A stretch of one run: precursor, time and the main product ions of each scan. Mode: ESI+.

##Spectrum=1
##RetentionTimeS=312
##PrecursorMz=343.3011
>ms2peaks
105.035: 38;
106.038: 3;
109.102: 4;
135.047: 3;
149.062: 4;
163.078: 28;
164.079: 3;
179.073: 2;
183.178: 8;
240.236: 100;
241.240: 15

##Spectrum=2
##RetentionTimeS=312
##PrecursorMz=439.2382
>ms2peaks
105.037: 11;
107.089: 8;
119.085: 8;
125.098: 8;
135.079: 6;
143.087: 6;
147.087: 6;
149.062: 20;
161.097: 6;
195.104: 6;
215.028: 7;
233.081: 11;
285.068: 8;
436.280: 68;
437.172: 6;
437.255: 22;
437.291: 32;
439.238: 100

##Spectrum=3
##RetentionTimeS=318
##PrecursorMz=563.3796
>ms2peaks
125.098: 1;
189.113: 1;
213.115: 1;
227.131: 5;
245.142: 1;
261.110: 3;
275.090: 1;
337.112: 2;
351.190: 1;
353.103: 1;
371.184: 1;
373.193: 2;
397.227: 1;
415.230: 2;
447.278: 3;
505.324: 1;
561.349: 7;
563.382: 100

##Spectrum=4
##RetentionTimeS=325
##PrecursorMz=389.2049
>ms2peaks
114.008: 18;
140.006: 100;
149.012: 26;
154.004: 83;
163.009: 65;
182.036: 37;
191.040: 19;
208.999: 29;
210.067: 28;
219.056: 56;
237.066: 54;
238.099: 18;
265.062: 40;
288.989: 18;
303.115: 20;
307.000: 36;
321.125: 49;
363.063: 26

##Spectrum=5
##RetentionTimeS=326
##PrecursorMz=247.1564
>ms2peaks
71.015: 35;
89.025: 100;
99.009: 31;
105.033: 11;
117.018: 8;
128.988: 6;
155.076: 6;
160.993: 5;
163.028: 7;
167.060: 9;
179.004: 8;
197.013: 22;
201.047: 5;
215.025: 22;
219.055: 14;
237.072: 9

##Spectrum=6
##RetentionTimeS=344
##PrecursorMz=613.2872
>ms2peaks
189.111: 5;
227.126: 25;
245.069: 13;
263.081: 19;
301.095: 25;
365.135: 5;
387.169: 6;
387.236: 5;
415.164: 6;
425.183: 100;
426.186: 25;
443.193: 11;
453.176: 29;
454.179: 7;
455.195: 7;
471.187: 17;
611.313: 9;
613.287: 82

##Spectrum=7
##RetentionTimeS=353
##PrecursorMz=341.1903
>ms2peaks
93.067: 3;
95.047: 4;
105.033: 92;
106.036: 9;
109.100: 4;
119.085: 6;
149.058: 4;
161.062: 3;
163.073: 100;
164.077: 8;
197.013: 4;
215.022: 10;
227.056: 3;
245.068: 4;
269.131: 6;
285.129: 9;
341.191: 71

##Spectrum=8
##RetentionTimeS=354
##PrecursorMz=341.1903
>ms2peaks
81.068: 3;
91.053: 3;
95.086: 3;
105.033: 100;
106.036: 5;
107.086: 2;
121.100: 3;
123.043: 2;
145.098: 2;
153.085: 2;
163.073: 90;
164.079: 5;
197.012: 5;
215.019: 5;
229.070: 3;
269.130: 6;
285.128: 19;
341.190: 91

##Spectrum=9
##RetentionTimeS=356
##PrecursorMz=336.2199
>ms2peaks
105.033: 92;
149.057: 88;
150.063: 43;
197.009: 39;
203.104: 38;
215.022: 36;
294.241: 100;
336.225: 65

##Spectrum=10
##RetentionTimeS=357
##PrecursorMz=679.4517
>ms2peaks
163.075: 2;
184.071: 3;
227.123: 2;
335.217: 6;
337.101: 25;
338.105: 5;
349.143: 1;
363.117: 5;
365.132: 55;
365.197: 1;
365.225: 3;
366.135: 13;
367.141: 3;
367.207: 3;
677.307: 2;
677.380: 1;
677.429: 3;
679.454: 100

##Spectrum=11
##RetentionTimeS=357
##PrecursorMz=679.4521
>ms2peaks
125.094: 2;
184.071: 2;
227.128: 3;
335.215: 3;
337.102: 30;
338.105: 5;
363.117: 3;
363.179: 1;
365.132: 58;
365.187: 1;
366.136: 15;
367.139: 2;
367.206: 2;
381.118: 1;
677.310: 2;
677.387: 1;
677.446: 2;
679.454: 100

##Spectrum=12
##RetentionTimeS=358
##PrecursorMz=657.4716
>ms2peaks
117.090: 23;
125.096: 25;
171.099: 21;
175.131: 16;
189.113: 45;
225.111: 14;
227.126: 100;
247.082: 14;
341.127: 17;
351.180: 18;
369.191: 49;
387.202: 17;
397.217: 60;
415.228: 24;
469.239: 50;
470.242: 15;
619.228: 16;
639.331: 22

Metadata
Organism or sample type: Homo sapiens
Acquired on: maXis
Preparation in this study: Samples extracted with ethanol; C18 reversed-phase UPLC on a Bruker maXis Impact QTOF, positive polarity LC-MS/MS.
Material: oral cavity swab
Clinical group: healthy late preterm infant
Method: C18 RP-UPLC maXis Impact positive mode
MassIVE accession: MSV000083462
